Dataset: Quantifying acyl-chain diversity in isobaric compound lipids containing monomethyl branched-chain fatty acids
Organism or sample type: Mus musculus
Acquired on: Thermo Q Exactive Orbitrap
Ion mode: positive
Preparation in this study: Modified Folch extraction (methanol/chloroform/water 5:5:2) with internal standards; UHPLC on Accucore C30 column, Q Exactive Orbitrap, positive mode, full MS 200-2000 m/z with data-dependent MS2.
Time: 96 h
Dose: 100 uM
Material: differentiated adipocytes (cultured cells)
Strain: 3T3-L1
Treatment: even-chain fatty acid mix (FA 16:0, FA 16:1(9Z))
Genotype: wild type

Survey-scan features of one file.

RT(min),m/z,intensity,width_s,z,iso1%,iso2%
7.20,496.3393,2.5e6,43,1,26,5
7.20,760.5836,1.9e6,1,-,-,-
7.20,360.3618,1.5e6,54,-,-,-
7.20,746.5682,8.1e5,2,-,-,-
7.20,730.5373,7.0e5,1,1,45,-
7.51,272.2578,8.8e5,34,1,17,-
7.57,220.1818,8.2e5,29,-,-,-
7.70,219.1737,2.5e6,30,-,-,-
7.73,637.3045,1.9e6,69,1,37,8
7.73,654.3311,1.4e6,69,1,36,9
7.73,724.4092,7.4e5,69,1,46,-
7.73,681.3421,3.9e5,64,-,-,-
7.73,529.3987,3.9e5,46,1,30,7
7.89,732.5527,3.8e5,1,1,45,-
7.98,420.3312,8.6e5,45,1,27,-
7.98,448.3625,7.1e5,44,-,-,-
8.29,732.5530,1.6e6,1,1,42,14
8.29,760.5840,8.8e5,1,1,45,-
8.29,758.5686,6.4e5,1,1,46,-
8.29,730.5374,4.7e5,1,1,47,-
8.29,746.5681,4.7e5,1,1,44,-
8.39,732.5527,6.6e5,1,1,44,15
8.39,760.5840,4.8e5,1,1,48,-
8.44,738.4248,6.9e5,69,1,44,-
8.75,241.1792,2.1e6,14,1,14,-
8.76,260.1929,1.1e6,36,-,-,-
8.77,332.2786,1.7e6,36,-,-,-
8.77,388.3411,5.0e5,37,-,-,-
8.79,346.2942,1.4e6,36,1,24,-
8.79,353.2080,5.1e5,35,-,-,-
8.79,301.2365,1.7e6,35,-,-,-
8.79,317.2578,8.0e5,35,1,11,-
8.83,374.3254,9.6e5,36,1,24,-
9.18,510.3544,4.1e5,41,-,-,-
9.28,438.2969,8.2e5,39,1,23,-
9.97,732.5528,6.2e5,1,1,45,16
10.66,374.3622,3.3e6,35,1,24,-
11.18,820.7378,4.4e5,2,1,54,-
11.18,848.7689,3.9e5,2,1,55,-
11.20,336.3254,4.3e5,33,1,23,-
11.23,732.5527,3.8e5,1,1,41,-
11.23,354.3359,7.2e5,32,-,-,-
11.36,524.3705,3.4e6,33,-,-,-
11.39,525.3738,1.0e6,33,1,17,-
11.49,820.7377,6.4e5,1,1,54,-
11.49,848.7687,5.9e5,1,1,57,-
11.49,822.7530,5.5e5,1,1,53,-
11.49,850.7841,4.8e5,1,1,51,-
11.57,820.7374,1.2e6,1,1,53,-
11.57,822.7525,1.0e6,1,1,49,-
11.57,848.7687,9.8e5,2,1,56,-
11.57,850.7837,8.1e5,2,1,54,26
11.57,732.5525,7.0e5,1,1,41,17
11.57,382.4400,6.9e5,27,1,27,4
11.57,818.7223,6.8e5,1,1,62,-
11.57,846.7534,6.2e5,2,1,53,-
11.57,760.5839,4.6e5,1,1,50,-
11.57,834.7531,4.5e5,2,1,49,-
11.57,836.7683,4.2e5,2,1,53,29
11.57,876.8000,4.2e5,2,1,62,-
11.57,806.7220,3.9e5,1,1,57,-
11.57,792.7061,3.9e5,1,1,55,-
11.74,353.2656,4.1e5,28,-,-,-
11.90,848.7691,4.8e5,1,1,56,-
11.90,820.7377,4.6e5,1,1,58,-
11.90,850.7839,4.2e5,1,1,55,30
11.90,822.7528,4.1e5,1,1,57,-
11.91,482.3235,7.9e5,33,1,26,5
12.16,368.4244,6.9e5,34,-,-,-
12.47,406.2522,4.1e5,38,-,-,-
12.54,820.7377,7.4e5,2,1,54,-
12.54,848.7687,6.6e5,2,1,54,-
12.54,822.7527,6.5e5,2,1,50,-
12.54,850.7838,6.0e5,2,1,54,28
12.67,343.2837,4.8e5,24,-,-,-
12.93,820.7377,7.4e5,1,1,56,-
12.93,822.7529,6.9e5,1,1,54,-
12.93,848.7689,6.6e5,1,1,57,-
12.93,850.7838,5.9e5,1,1,54,27
12.93,846.7534,3.8e5,1,1,57,-
13.06,820.7377,5.2e5,1,1,53,-
13.06,848.7686,4.8e5,1,1,54,-
13.06,822.7528,4.7e5,1,1,59,-
13.06,850.7838,4.5e5,1,1,59,-
13.25,820.7373,7.8e5,1,1,52,-
13.25,822.7527,7.2e5,2,1,48,-
13.25,818.7221,4.0e5,1,1,51,-
13.27,820.7374,8.7e5,1,1,51,-
13.27,822.7525,8.5e5,1,1,60,-
13.27,850.7837,8.4e5,1,1,47,-
13.27,848.7684,7.9e5,1,1,63,-
13.27,824.7670,4.5e5,1,1,45,13
13.27,876.7998,4.3e5,1,1,61,-
13.27,846.7535,3.9e5,1,1,63,-
13.27,818.7218,3.8e5,1,1,63,-
13.37,850.7840,4.9e5,1,1,56,-
13.37,820.7374,4.7e5,1,1,50,-
13.37,822.7527,4.6e5,1,1,59,-
13.37,848.7687,4.5e5,3,1,64,-
13.51,820.7369,1.7e6,1,1,52,-
13.51,822.7521,1.5e6,1,1,51,-
13.51,848.7680,1.3e6,1,1,55,-
13.51,850.7832,1.2e6,1,1,54,26
13.51,818.7218,9.4e5,1,1,57,-
13.51,846.7529,7.2e5,1,1,59,-
13.51,836.7676,5.7e5,1,1,60,-
13.51,876.7996,5.6e5,1,1,60,-
13.51,834.7529,5.6e5,1,1,58,-
13.51,792.7059,5.2e5,2,1,53,-
13.51,806.7219,5.1e5,1,1,51,-
13.51,794.7210,4.8e5,1,1,49,-
13.51,808.7368,4.5e5,1,1,53,-
13.59,822.7527,4.7e5,2,1,46,-
13.59,850.7838,4.3e5,3,1,57,-
13.59,820.7374,4.3e5,2,1,55,-
13.59,848.7688,4.0e5,3,1,72,-
13.66,820.7378,7.6e5,1,-,-,-
13.70,820.7378,2.0e6,1,1,55,-
13.70,822.7529,1.9e6,1,1,53,-
13.70,848.7688,1.7e6,1,1,60,-
13.70,850.7839,1.7e6,1,1,50,29
13.70,818.7225,9.8e5,1,1,57,-
13.70,824.7674,9.4e5,1,1,51,14
13.70,846.7539,8.1e5,1,1,68,-
13.70,876.8002,7.9e5,1,1,61,-
13.70,836.7684,7.1e5,1,1,63,-
13.70,834.7533,6.8e5,1,1,58,-
13.70,808.7372,6.0e5,1,1,50,-
13.70,794.7220,5.5e5,1,1,50,-
13.70,806.7222,5.2e5,1,1,59,-
13.70,878.8146,5.0e5,2,1,56,26
13.70,792.7068,4.9e5,1,1,62,-
13.70,862.7846,4.7e5,1,1,70,-
13.70,874.7851,4.5e5,1,1,65,-
13.70,864.7996,4.2e5,1,1,56,27
13.71,539.3480,7.5e5,14,1,34,-
13.79,818.7214,3.4e6,1,1,58,-
13.79,824.7658,3.0e6,1,1,47,-
13.79,846.7524,2.6e6,1,1,62,-
13.79,836.7671,2.4e6,1,1,54,-
13.79,876.7989,2.3e6,1,1,60,-
13.79,834.7517,2.2e6,1,1,56,-
13.79,406.2519,2.0e6,150,1,31,5
13.79,794.7205,2.0e6,1,1,50,-
13.79,808.7359,1.9e6,1,1,53,-
13.79,806.7212,1.9e6,1,1,57,-
13.79,792.7053,1.9e6,1,1,56,-
13.79,732.5514,1.6e6,2,1,46,-
13.79,862.7831,1.4e6,1,1,65,-
13.79,874.7832,1.3e6,1,1,60,-
13.79,878.8131,1.3e6,1,1,55,20
13.79,832.7364,1.1e6,1,1,58,-
13.79,760.5823,1.1e6,2,-,-,-
13.79,864.7975,1.1e6,1,1,56,27
13.79,810.7514,9.6e5,1,1,41,-
13.79,796.7351,9.0e5,1,-,-,-
13.79,825.6920,8.3e5,2,1,59,-
13.79,827.7073,7.7e5,2,1,54,-
13.79,758.5671,6.6e5,3,-,-,-
13.79,363.2520,6.2e5,93,1,30,-
13.79,860.7680,5.9e5,1,1,81,-
13.79,853.7234,5.6e5,2,1,59,-
13.79,890.8146,5.2e5,1,1,56,-
13.79,855.7384,5.2e5,2,1,46,25
13.79,746.5660,5.1e5,2,-,-,-
13.79,904.8304,5.0e5,2,1,65,-
13.79,823.6774,4.9e5,2,1,70,-
13.79,780.7054,4.9e5,2,-,-,-
13.79,902.8153,4.8e5,1,1,62,-
13.79,766.6895,4.6e5,2,-,-,-
13.79,754.5337,4.5e5,2,-,-,-
13.80,565.3636,8.9e5,15,-,-,-
13.80,236.0831,6.8e5,20,-,-,-
14.02,820.7372,8.1e5,2,1,57,-
14.02,822.7525,7.4e5,2,1,54,-
14.02,848.7683,7.2e5,4,1,63,-
14.02,850.7839,7.0e5,3,1,52,-
14.02,846.7530,4.3e5,2,1,55,-
14.02,818.7219,4.0e5,2,1,47,-
14.02,876.7999,4.0e5,4,1,55,-
14.05,678.4698,5.1e5,28,1,43,-
14.11,822.7529,5.2e5,2,1,59,-
14.19,822.7526,1.2e6,1,1,53,-
14.19,820.7372,1.2e6,1,1,55,-
14.19,848.7686,1.1e6,1,1,59,-
14.19,850.7838,1.0e6,1,1,54,-
14.19,824.7671,5.8e5,1,1,49,-
14.19,818.7219,5.7e5,1,1,65,-
14.19,846.7537,5.6e5,1,1,67,-
14.19,876.7999,5.0e5,1,1,68,-
14.19,834.7530,4.6e5,1,1,59,-
14.19,836.7682,4.4e5,1,1,59,-
14.19,806.7220,3.9e5,1,1,50,-
14.19,808.7368,3.8e5,1,1,48,-
14.27,822.7527,9.2e5,1,1,49,-
14.27,820.7372,8.9e5,1,1,50,-
14.27,848.7684,8.2e5,2,1,54,-
14.27,850.7839,8.1e5,2,1,55,-
14.27,824.7673,4.8e5,1,1,56,-
14.27,818.7219,4.4e5,1,1,55,-
14.27,876.7999,4.1e5,2,-,-,-
14.27,836.7682,4.0e5,1,1,52,-
14.30,822.7527,1.5e6,1,1,52,-
14.30,820.7371,1.4e6,1,1,60,-
14.30,850.7833,1.3e6,1,1,53,-
14.30,848.7682,1.3e6,1,1,60,-
14.30,824.7670,7.6e5,1,1,47,-
14.30,836.7677,6.4e5,1,1,58,-
14.30,818.7220,6.4e5,1,1,62,-
14.30,876.8003,6.2e5,1,1,61,-
14.30,846.7529,6.0e5,1,1,59,-
14.30,834.7526,4.9e5,1,1,65,-
14.30,808.7365,4.9e5,1,1,46,-
14.30,792.7061,4.1e5,1,1,54,-
14.30,794.7216,4.0e5,1,1,54,-
14.35,822.7523,1.6e6,1,1,55,-
14.35,820.7371,1.5e6,1,1,46,-
14.35,850.7832,1.5e6,1,1,56,28
14.35,848.7682,1.5e6,1,1,57,-
14.35,824.7667,8.3e5,1,1,45,-
14.35,846.7526,7.2e5,1,1,62,-
14.35,876.7994,6.8e5,1,1,70,-
14.35,836.7679,6.8e5,1,1,58,-
14.35,818.7218,6.8e5,1,1,55,-
14.35,834.7526,5.9e5,1,1,58,-
14.35,794.7213,4.9e5,1,1,50,-
14.35,808.7366,4.8e5,1,1,57,-
14.35,862.7834,4.8e5,1,1,54,-
14.35,878.8130,4.6e5,1,1,57,30
14.35,806.7214,4.2e5,1,1,53,-
14.42,822.7519,2.5e6,1,1,51,-
14.42,820.7368,2.3e6,1,1,57,-
14.42,850.7831,2.1e6,1,1,57,27
14.42,848.7678,2.1e6,1,1,56,-
14.42,824.7667,1.2e6,1,1,47,14
14.42,818.7214,1.1e6,1,1,52,-
14.42,846.7524,1.0e6,1,1,62,-
14.42,876.7994,9.9e5,1,1,63,-
14.42,836.7676,9.8e5,1,1,53,-
14.42,834.7525,8.2e5,1,1,54,-
14.42,808.7363,7.5e5,1,1,47,-
14.42,794.7203,7.2e5,1,1,52,-
14.42,862.7837,6.0e5,1,1,54,-
14.42,806.7215,5.9e5,1,1,59,-
14.42,878.8130,5.9e5,1,1,48,27
14.42,792.7056,5.9e5,1,1,52,-
14.42,874.7844,5.3e5,1,1,58,-
14.42,864.7988,5.0e5,1,1,56,27
14.42,810.7512,4.0e5,1,1,47,-
14.49,822.7524,1.0e6,1,1,56,-
14.49,820.7369,9.6e5,1,1,55,-
14.49,848.7683,9.3e5,1,1,55,-
14.49,850.7833,9.2e5,1,1,58,-
14.49,824.7670,5.1e5,1,1,46,-
14.49,876.7997,5.0e5,1,-,-,-
14.49,818.7218,4.7e5,1,1,60,-
14.49,846.7526,4.7e5,1,1,62,-
14.49,836.7683,4.5e5,1,1,51,-
14.49,834.7521,3.8e5,1,1,52,-
14.53,820.7375,1.2e6,1,1,53,-
14.53,822.7526,1.2e6,1,-,-,-
14.53,848.7686,1.1e6,1,1,59,-
14.53,850.7838,1.1e6,1,1,57,-
14.53,818.7217,6.5e5,2,-,-,-
14.53,824.7669,6.1e5,1,1,52,-
14.53,876.7999,6.0e5,1,-,-,-
14.53,836.7683,5.2e5,2,-,-,-
14.53,846.7529,5.0e5,1,1,79,-
14.53,794.7215,4.1e5,2,1,57,-
14.53,834.7528,4.0e5,1,-,-,-
14.54,261.1478,4.1e5,21,-,-,-
14.55,393.2889,2.0e6,23,-,-,-
14.58,850.7830,4.3e6,2,1,51,23
14.58,818.7215,3.2e6,2,1,56,-
14.58,824.7664,3.0e6,2,1,46,15
14.58,846.7526,2.3e6,2,1,61,-
14.58,836.7674,2.1e6,2,1,59,-
14.58,834.7525,2.0e6,2,1,52,-
14.58,876.7992,1.9e6,2,1,59,-
14.58,806.7214,1.9e6,2,1,54,-
14.58,792.7055,1.8e6,2,1,51,-
14.58,808.7359,1.6e6,2,1,55,-
14.58,794.7207,1.6e6,2,1,51,-
14.58,862.7832,1.3e6,2,1,53,-
14.58,280.1616,1.1e6,22,-,-,-
14.58,832.7370,1.1e6,3,1,58,-
14.58,874.7837,1.0e6,2,1,55,-
14.58,810.7511,9.2e5,3,-,-,-
14.58,796.7357,8.0e5,3,-,-,-
14.58,864.7985,7.9e5,3,1,64,-
14.58,860.7682,5.3e5,3,1,64,-
14.58,766.6896,4.6e5,3,-,-,-
14.58,825.6923,4.4e5,3,1,54,-
14.58,904.8300,4.3e5,2,1,48,-
14.58,827.7070,3.8e5,3,1,59,-
14.64,822.7527,8.6e5,1,1,51,-
14.64,820.7372,7.8e5,1,1,53,-
14.64,850.7838,7.2e5,1,1,55,-
14.64,848.7684,6.2e5,1,1,63,-
14.64,824.7672,4.3e5,1,-,-,-
14.68,820.7368,1.3e6,2,1,53,-
14.68,822.7522,1.2e6,2,1,59,-
14.68,850.7833,1.1e6,2,1,59,-
14.68,848.7678,1.0e6,2,1,63,-
14.68,824.7674,6.4e5,2,1,54,-
14.68,836.7678,5.6e5,2,1,54,-
14.68,818.7216,5.4e5,2,1,67,-
14.68,846.7527,4.9e5,2,1,71,-
14.68,876.7999,4.9e5,2,1,67,-
14.68,834.7524,4.7e5,2,1,55,-
14.68,808.7365,3.9e5,2,1,56,-
14.75,820.7371,1.1e6,2,1,48,-
14.75,822.7523,1.1e6,2,1,57,-
14.75,850.7835,1.0e6,2,1,57,25
14.75,848.7681,9.4e5,2,1,61,-
14.75,824.7673,6.3e5,2,1,45,-
14.75,818.7220,5.7e5,2,1,47,-
14.75,876.7998,5.1e5,3,-,-,-
14.75,834.7526,4.4e5,2,-,-,-
14.75,836.7679,4.3e5,2,-,-,-
14.83,259.1898,4.2e5,14,-,-,-
14.83,822.7527,8.8e5,2,1,51,-
14.83,820.7375,8.2e5,2,1,60,-
14.83,850.7839,7.9e5,2,1,56,24
14.83,848.7687,7.5e5,2,1,54,-
14.83,824.7675,4.8e5,2,1,45,-
14.83,876.8000,4.3e5,2,1,50,-
14.83,818.7222,4.0e5,2,1,55,-
14.87,823.7566,4.5e5,2,-,-,-
14.88,371.3147,2.7e6,14,-,-,-
14.90,393.2957,1.0e6,12,1,28,4
14.90,372.3181,6.9e5,14,-,-,-
14.93,416.3724,2.0e6,14,1,26,4
14.97,850.7837,6.2e5,3,1,50,28
14.99,848.7685,5.8e5,3,1,58,-
14.99,820.7374,5.7e5,3,1,58,-
14.99,822.7527,5.6e5,3,1,68,-
15.07,822.7524,2.2e6,2,1,52,-
15.07,820.7369,2.2e6,2,1,52,-
15.07,818.7220,1.1e6,2,1,57,-
15.07,846.7528,9.0e5,2,1,54,-
15.07,792.7060,6.5e5,2,1,57,-
15.07,808.7364,6.4e5,3,1,50,-
15.07,794.7213,5.7e5,2,1,50,-
15.07,806.7218,5.4e5,2,1,63,-
15.08,850.7836,1.6e6,2,1,54,27
15.08,848.7682,1.5e6,2,1,65,-
15.08,824.7671,1.1e6,2,1,47,14
15.08,836.7680,8.6e5,2,1,48,-
15.08,876.7996,7.6e5,2,1,63,-
15.08,834.7529,6.7e5,2,1,64,-
15.08,862.7840,4.4e5,2,1,61,-
15.08,874.7845,3.9e5,2,1,60,-
15.08,864.7985,3.9e5,2,1,45,23
15.17,701.6178,4.4e5,19,-,-,-
15.25,822.7524,1.8e6,3,1,50,-
15.25,820.7366,1.8e6,2,1,49,-
15.25,848.7680,1.3e6,3,1,59,-
15.25,850.7836,1.3e6,3,1,58,30
15.25,824.7666,9.6e5,2,1,48,-
15.25,818.7217,8.5e5,2,1,50,-
15.25,836.7679,7.4e5,3,1,59,27
15.25,846.7529,6.7e5,3,1,47,-
15.25,876.7995,5.7e5,2,1,79,-
15.25,834.7525,5.6e5,3,1,62,-
15.25,806.7217,5.2e5,3,1,55,-
15.25,794.7214,5.1e5,3,1,50,-
15.25,722.4297,5.1e5,12,1,40,-
15.25,808.7364,4.7e5,3,1,52,-
15.25,621.3092,4.5e5,12,-,-,-
15.25,792.7057,4.4e5,2,1,56,-
15.25,874.7842,4.0e5,2,1,48,-
15.25,862.7838,3.9e5,2,1,58,-
15.28,666.3671,4.7e5,11,1,35,10
15.29,708.4138,4.6e5,11,1,38,14
15.38,822.7523,3.1e6,1,1,50,-
15.38,820.7369,3.0e6,1,1,49,-
15.38,850.7834,2.5e6,1,1,63,25
15.38,848.7680,2.3e6,1,1,62,-
15.38,824.7668,1.7e6,1,1,42,13
15.38,818.7220,1.4e6,1,1,56,-
15.38,836.7679,1.3e6,1,1,58,-
15.38,846.7529,1.2e6,1,1,61,-
15.38,876.7994,1.1e6,1,1,67,-
15.38,834.7527,1.1e6,1,1,51,-
15.38,808.7362,9.3e5,1,1,57,-
15.38,794.7209,8.0e5,1,1,51,-
15.38,806.7221,7.8e5,1,1,66,-
15.38,792.7060,6.9e5,1,1,68,-
15.38,862.7847,6.5e5,1,1,71,-
15.38,874.7843,6.4e5,1,1,55,-
15.38,864.7979,5.2e5,1,1,67,27
15.38,832.7376,5.0e5,1,1,55,-
15.38,810.7517,4.7e5,1,1,65,-
15.38,796.7359,4.2e5,1,-,-,-
15.38,391.2626,3.9e5,17,1,26,-
15.41,808.7365,4.6e5,1,-,-,-
15.46,822.7528,1.6e6,2,1,55,-
15.46,820.7372,1.5e6,2,1,57,-
15.46,848.7681,1.4e6,2,1,59,-
